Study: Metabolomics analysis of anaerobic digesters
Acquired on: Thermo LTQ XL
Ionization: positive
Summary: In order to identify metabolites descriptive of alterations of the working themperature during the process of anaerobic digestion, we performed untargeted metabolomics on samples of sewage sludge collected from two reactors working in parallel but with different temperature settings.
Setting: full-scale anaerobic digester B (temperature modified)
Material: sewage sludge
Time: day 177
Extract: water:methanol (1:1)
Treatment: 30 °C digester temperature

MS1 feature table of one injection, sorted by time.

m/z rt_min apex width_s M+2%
112.896 20.89 1.7e4 5 -
158.996 20.92 4.2e4 45 -
325.072 20.94 1.8e4 13 -
326.067 20.94 1.4e4 28 -
83.060 20.94 9.4e3 28 -
167.964 20.94 8.4e3 11 -
164.106 20.95 7.5e4 5 -
286.108 20.95 1.8e4 8 -
105.042 20.95 9.9e3 16 -
289.113 20.95 8.2e3 16 -
164.127 20.98 8.5e3 7 -
204.015 20.98 8.3e3 38 -
64.015 21.00 2.6e5 5 -
260.044 21.00 8.5e3 26 -
114.091 21.01 1.7e4 12 -
146.981 21.03 9.2e3 8 -
146.094 21.05 2.1e4 14 -
182.031 21.05 1.2e4 39 -
64.015 21.06 3.0e5 20 -
164.120 21.06 1.8e4 16 -
164.129 21.06 9.5e3 21 -
338.967 21.06 9.1e3 11 -
59.059 21.09 2.4e4 6 -
325.072 21.11 1.3e4 11 -
98.975 21.11 1.1e4 23 -
96.921 21.11 8.9e3 13 -
81.044 21.12 7.7e3 41 -
165.107 21.15 1.9e4 35 -
326.067 21.15 1.4e4 30 -
164.125 21.15 1.0e4 18 -
146.100 21.15 8.0e3 9 -
224.128 21.15 7.8e3 24 -
164.123 21.20 1.2e4 31 -
60.057 21.20 8.4e3 24 -
268.097 21.21 3.2e4 5 -
164.140 21.21 1.6e4 22 -
164.092 21.21 8.4e3 22 -
164.107 21.26 7.7e4 7 -
289.113 21.26 1.0e4 13 -
151.096 21.26 9.9e3 16 -
325.072 21.27 1.7e4 25 -
158.986 21.27 9.8e3 7 -
267.172 21.27 7.9e3 6 -
164.079 21.30 1.8e4 43 -
164.140 21.32 1.8e4 28 -
382.028 21.33 9.8e3 23 -
104.106 21.33 9.5e3 23 -
268.098 21.35 1.8e4 11 -
260.044 21.35 1.2e4 17 -
164.126 21.35 1.1e4 14 -
241.049 21.35 8.9e3 11 -
222.151 21.35 8.2e3 6 -
546.398 21.36 9.6e3 10 -
150.094 21.38 1.3e4 30 -
330.336 21.38 9.3e3 37 -
289.112 21.38 8.2e3 12 -
247.209 21.38 7.5e3 9 -
164.049 21.39 2.1e4 167 -
180.978 21.39 1.9e4 23 -
138.938 21.39 7.6e3 23 -
286.107 21.41 2.0e4 12 -
105.042 21.41 1.4e4 10 -
286.107 21.42 1.9e4 13 -
124.086 21.42 1.0e4 12 -
165.109 21.44 3.6e5 19 -
192.141 21.44 5.3e4 108 -
268.103 21.44 1.7e4 16 -
325.072 21.44 1.4e4 14 -
458.350 21.44 1.1e4 8 -
96.921 21.44 9.6e3 22 -
207.159 21.44 9.3e3 17 -
117.113 21.45 1.8e4 4 -
415.324 21.45 9.4e3 25 -
243.287 21.51 8.2e3 28 -
165.109 21.53 3.2e5 7 -
411.321 21.53 1.1e4 22 -
183.047 21.53 9.3e3 17 -
208.990 21.53 8.5e3 10 -
81.987 21.54 2.4e4 5 -
200.025 21.59 1.1e4 9 -
546.399 21.59 8.1e3 5 -
268.097 21.60 2.2e4 7 -
286.107 21.60 1.5e4 7 -
165.109 21.63 3.2e5 5 -
124.094 21.63 1.8e4 41 -
140.001 21.68 1.2e5 71 -
419.276 21.69 2.0e4 30 -
83.060 21.69 9.1e3 58 -
164.106 21.71 8.9e4 15 -
158.012 21.71 2.5e4 23 -
268.097 21.72 2.2e4 12 -
325.073 21.72 1.6e4 30 -
101.071 21.77 9.0e4 63 -
286.107 21.77 1.7e4 12 -
222.005 21.77 9.5e3 6 -
64.015 21.78 2.6e5 12 -
164.171 21.78 1.9e4 246 -
151.096 21.78 9.4e3 12 -
178.125 21.80 2.9e4 11 -
59.061 21.80 1.9e4 7 -
455.347 21.80 1.6e4 38 -
224.128 21.80 8.5e3 29 -
164.093 21.80 8.0e3 16 -
268.102 21.81 1.1e4 17 -
204.141 21.83 1.3e4 26 -
81.044 21.83 8.5e3 9 -
194.117 21.86 9.7e3 8 -
256.973 21.86 9.2e3 13 -
155.154 21.86 9.0e3 7 -
56.049 21.86 8.3e3 14 -
59.060 21.89 2.3e4 6 -
146.093 21.89 1.9e4 7 -
112.896 21.89 1.8e4 14 -
164.093 21.89 1.0e4 54 -
287.116 21.90 1.3e5 60 -
74.096 21.90 1.0e5 71 -
164.103 21.92 2.1e4 10 -
212.086 21.92 1.6e4 24 -
104.107 21.92 1.0e4 11 -
64.015 21.93 3.0e5 20 -
326.067 21.93 1.4e4 31 -
164.100 21.93 1.4e4 6 -
165.109 21.95 3.7e5 18 -
166.106 21.95 2.1e5 262 -
286.108 21.95 1.9e4 25 -
114.091 21.95 1.2e4 20 -
199.180 21.95 9.8e3 28 -
326.066 21.96 1.2e4 18 -
164.126 21.96 1.1e4 19 -
104.992 21.96 8.7e3 12 -
164.129 21.96 7.8e3 8 -
164.140 21.98 1.7e4 33 -
183.047 21.98 1.1e4 8 -
546.399 21.98 1.0e4 32 -
138.938 21.98 8.0e3 14 -
286.100 21.98 7.8e3 11 -
59.059 21.99 2.8e4 8 -
146.093 21.99 2.4e4 5 -
165.115 21.99 1.6e4 27 -
166.116 21.99 9.8e3 20 -
330.336 21.99 9.8e3 23 -
120.966 22.01 1.8e4 32 -
165.109 22.02 3.4e5 4 -
151.096 22.02 9.2e3 12 -
114.892 22.02 9.2e3 88 -
207.159 22.02 8.0e3 52 -
288.117 22.04 1.3e4 33 -
164.079 22.05 1.8e4 31 -
165.109 22.08 3.7e5 13 -
287.116 22.13 1.2e5 38 -
384.081 22.13 9.9e3 52 -
60.044 22.14 3.8e5 5 -
164.089 22.14 7.8e3 34 -
164.120 22.16 1.9e4 21 -
95.060 22.16 8.9e3 5 -
507.328 22.16 8.5e3 15 -
267.171 22.16 8.0e3 55 -
114.091 22.17 1.7e4 27 -
60.044 22.20 3.8e5 5 -
178.125 22.22 2.4e4 38 -
166.106 22.23 2.2e5 65 -
112.895 22.23 1.9e4 30 -
261.130 22.23 8.0e3 7 -
120.966 22.25 1.7e4 57 -
325.072 22.25 1.5e4 25 -
224.128 22.25 1.1e4 5 -
286.122 22.26 1.4e4 10 -
64.015 22.28 2.3e5 13 -
302.305 22.28 1.3e4 27 -
268.103 22.28 1.3e4 11 -
199.180 22.28 8.2e3 9 -
166.116 22.29 9.8e3 20 -
242.087 22.31 1.7e4 54 -
609.175 22.31 8.8e3 35 -
146.093 22.32 2.2e4 9 -
415.324 22.35 7.7e3 13 -
151.096 22.37 9.9e3 42 -
60.044 22.38 3.6e5 9 -
164.106 22.40 8.2e4 14 -
95.060 22.40 7.7e3 11 -
164.114 22.41 4.8e4 6 -
372.347 22.41 1.0e4 36 -
222.005 22.41 7.8e3 39 -
286.099 22.41 7.6e3 9 -
246.206 22.43 4.5e4 220 -
479.278 22.44 1.0e4 5 -
183.047 22.44 9.0e3 22 -
164.079 22.44 8.5e3 6 -
104.992 22.44 8.2e3 31 -
164.123 22.46 1.2e4 10 -
523.302 22.46 1.0e4 14 -
455.347 22.47 1.2e4 36 -
59.061 22.49 2.1e4 5 -
101.071 22.50 9.1e4 51 -
81.988 22.50 1.7e4 15 -
79.989 22.56 3.8e5 8 -
286.107 22.58 1.9e4 17 -
286.120 22.58 1.9e4 51 -
268.103 22.59 1.2e4 16 -
81.044 22.59 1.1e4 5 -
224.128 22.59 8.6e3 19 -
325.072 22.62 1.7e4 11 -
164.123 22.62 1.5e4 37 -
287.116 22.65 9.7e4 7 -
112.895 22.65 1.9e4 43 -
114.091 22.67 8.4e3 6 -
165.109 22.69 3.4e5 7 -
64.015 22.69 2.2e5 33 -
178.125 22.69 2.3e4 27 -
120.966 22.69 1.4e4 19 -
114.091 22.69 1.4e4 24 -
170.128 22.70 2.0e4 69 -
60.057 22.70 9.9e3 15 -
96.921 22.70 9.3e3 50 -
77.071 22.70 8.4e3 8 -
263.178 22.70 8.1e3 11 -
370.331 22.72 8.5e3 94 -
95.060 22.72 7.6e3 10 -
326.068 22.75 1.1e4 9 -
165.109 22.76 3.4e5 5 -
104.107 22.76 1.1e4 33 -
146.094 22.81 2.7e4 14 -
105.042 22.81 1.0e4 61 -
482.404 22.81 8.1e3 56 -
123.091 22.82 3.6e5 18 -
287.116 22.84 1.1e5 73 -
268.097 22.84 2.0e4 12 -
164.171 22.84 1.9e4 92 -
207.159 22.85 1.2e4 5 -
104.992 22.85 1.1e4 18 -
164.128 22.85 8.4e3 9 -
81.987 22.87 1.6e4 14 -
286.108 22.88 2.5e4 5 -
326.066 22.88 1.6e4 23 -
83.060 22.88 1.0e4 35 -
391.284 22.88 9.3e3 39 -
325.073 22.90 1.7e4 12 -
286.122 22.90 1.4e4 37 -
289.113 22.90 1.1e4 25 -
165.109 22.91 3.3e5 11 -
449.216 22.91 1.3e4 31 -
77.071 22.91 1.1e4 14 -
155.087 22.91 7.8e3 17 -
164.079 22.96 1.6e4 34 -
164.140 22.97 1.7e4 34 -
81.044 22.99 1.0e4 51 -
326.068 22.99 8.9e3 7 -
281.189 22.99 8.6e3 76 -
81.987 23.00 2.2e4 14 -
546.398 23.02 8.5e3 19 -
217.104 23.03 8.6e3 7 -
165.109 23.06 3.2e5 8 -
101.071 23.06 9.9e4 30 -
222.163 23.08 1.2e4 14 -
60.057 23.08 8.5e3 18 -
59.062 23.08 8.0e3 23 -
286.098 23.08 7.9e3 19 -
123.091 23.09 2.9e5 9 -
164.103 23.09 3.5e4 18 -
104.107 23.09 9.9e3 20 -
164.123 23.11 1.0e4 27 -
95.060 23.11 7.8e3 19 -
195.122 23.11 7.6e3 23 -
158.012 23.12 1.2e4 14 -
345.170 23.12 8.0e3 15 -
391.224 23.12 7.5e3 12 -
288.117 23.14 9.8e3 19 -
178.125 23.15 1.9e4 25 -
224.128 23.15 1.3e4 7 -
165.109 23.17 3.0e5 5 -
59.059 23.17 2.3e4 6 -
286.120 23.17 1.6e4 11 -
124.095 23.17 1.4e4 23 -
438.378 23.17 9.6e3 28 -
263.178 23.17 8.9e3 17 -
80.993 23.17 7.9e3 21 -
56.049 23.18 7.5e3 20 -
64.015 23.23 2.1e5 10 -
164.103 23.23 3.4e4 5 -
164.079 23.23 1.1e4 7 -
164.117 23.24 2.3e4 3 -
268.097 23.24 1.7e4 37 -
165.109 23.26 3.1e5 12 -
74.096 23.26 9.1e4 48 -
118.086 23.26 8.3e4 75 -
112.895 23.27 2.3e4 26 -
268.103 23.27 1.1e4 25 -
114.091 23.27 9.1e3 6 -
286.108 23.29 2.2e4 5 -
325.073 23.30 2.0e4 5 -
120.966 23.30 9.9e3 9 -
123.091 23.32 3.1e5 10 -
155.087 23.32 1.1e4 10 -
459.350 23.34 8.0e3 34 -
77.071 23.35 8.6e3 20 -
146.093 23.37 1.6e4 5 -
111.066 23.37 8.2e3 11 -
95.024 23.37 8.0e3 12 -
178.125 23.40 1.7e4 7 -
64.015 23.41 2.4e5 13 -
288.117 23.41 9.3e3 14 -
286.106 23.43 1.4e4 12 -
60.044 23.44 3.4e5 6 -
286.108 23.46 1.6e4 13 -
146.094 23.46 1.6e4 17 -
56.049 23.46 7.6e3 10 -
194.117 23.47 8.4e3 9 -
326.066 23.50 1.4e4 25 -
118.086 23.52 9.2e4 26 -
60.044 23.53 3.8e5 15 -
325.073 23.53 1.4e4 10 -
146.980 23.53 8.7e3 17 -
105.042 23.53 7.8e3 17 -
178.125 23.55 1.9e4 5 -
123.091 23.56 2.5e5 6 -
165.109 23.58 2.6e5 16 -
101.071 23.58 8.6e4 59 -
288.117 23.58 8.9e3 53 -
114.091 23.59 1.5e4 44 -
411.321 23.59 1.3e4 15 -
309.097 23.59 8.1e3 9 -
526.430 23.59 8.0e3 9 -
81.987 23.62 2.0e4 40 -
415.324 23.67 8.8e3 31 -
158.996 23.67 8.7e3 11 -
164.119 23.68 1.6e4 23 -
286.105 23.68 1.3e4 18 -
96.921 23.68 1.1e4 24 -
164.080 23.68 1.1e4 15 -
164.094 23.68 7.5e3 10 -
60.044 23.70 3.3e5 6 -
146.095 23.71 1.0e4 10 -
164.049 23.73 1.3e4 50 -
165.109 23.75 2.4e5 6 -
164.140 23.75 1.2e4 22 -
330.336 23.75 1.1e4 58 -
195.122 23.75 8.6e3 17 -
166.106 23.76 1.6e5 52 -
164.079 23.76 1.2e4 23 -
60.044 23.81 3.4e5 9 -
118.086 23.81 1.1e5 20 -
164.123 23.81 9.2e3 20 -
165.109 23.82 2.2e5 4 -
155.087 23.82 1.5e4 4 -
178.125 23.82 1.5e4 24 -
164.120 23.82 1.1e4 13 -
286.120 23.84 2.2e4 26 -
482.404 23.84 9.0e3 25 -
164.097 23.84 9.0e3 23 -
164.100 23.85 1.5e4 8 -
64.015 23.87 2.0e5 3 -
146.093 23.91 1.9e4 9 -
286.122 23.91 9.0e3 11 -
164.107 23.93 6.9e4 14 -
192.141 23.93 2.5e4 42 -
286.106 23.93 1.1e4 16 -
60.044 23.94 3.3e5 9 -
326.067 23.94 1.0e4 60 -
67.029 23.94 7.8e3 25 -
158.996 23.94 7.6e3 25 -
165.109 23.96 2.3e5 26 -
123.091 23.96 1.9e5 38 -
64.015 23.96 1.9e5 3 -
165.965 23.96 9.8e3 32 -
399.999 23.96 9.2e3 16 -
96.921 23.96 8.9e3 15 -
286.107 23.97 1.4e4 28 -
81.988 23.97 1.4e4 7 -
114.091 23.99 1.4e4 63 -
104.992 23.99 8.8e3 38 -
64.015 24.00 2.0e5 13 -
151.096 24.00 7.9e3 25 -
164.107 24.02 5.5e4 14 -
268.097 24.02 1.7e4 28 -
104.107 24.02 8.7e3 4 -
325.072 24.03 1.4e4 21 -
60.044 24.05 3.5e5 15 -
406.201 24.06 1.3e4 7 -
124.095 24.11 7.5e3 18 -
114.892 24.14 1.1e4 25 -
164.079 24.16 8.4e3 6 -
79.029 24.16 8.0e3 15 -
178.125 24.17 1.2e4 41 -
131.081 24.17 7.6e3 6 -
268.103 24.19 1.3e4 30 -
118.086 24.26 9.9e4 16 -
164.121 24.26 8.8e3 22 -
88.075 24.28 9.5e4 125 -
546.399 24.28 8.5e3 7 -
60.044 24.29 3.3e5 22 -
114.091 24.29 1.3e4 13 -
117.113 24.34 7.9e4 81 -
96.921 24.34 1.6e4 7 -
165.109 24.35 1.5e5 6 -
415.324 24.37 8.2e3 25 -
325.072 24.38 1.3e4 11 -
281.189 24.38 8.2e3 5 -
64.015 24.40 1.9e5 8 -
164.106 24.45 3.6e4 9 -
164.116 24.46 1.8e4 15 -
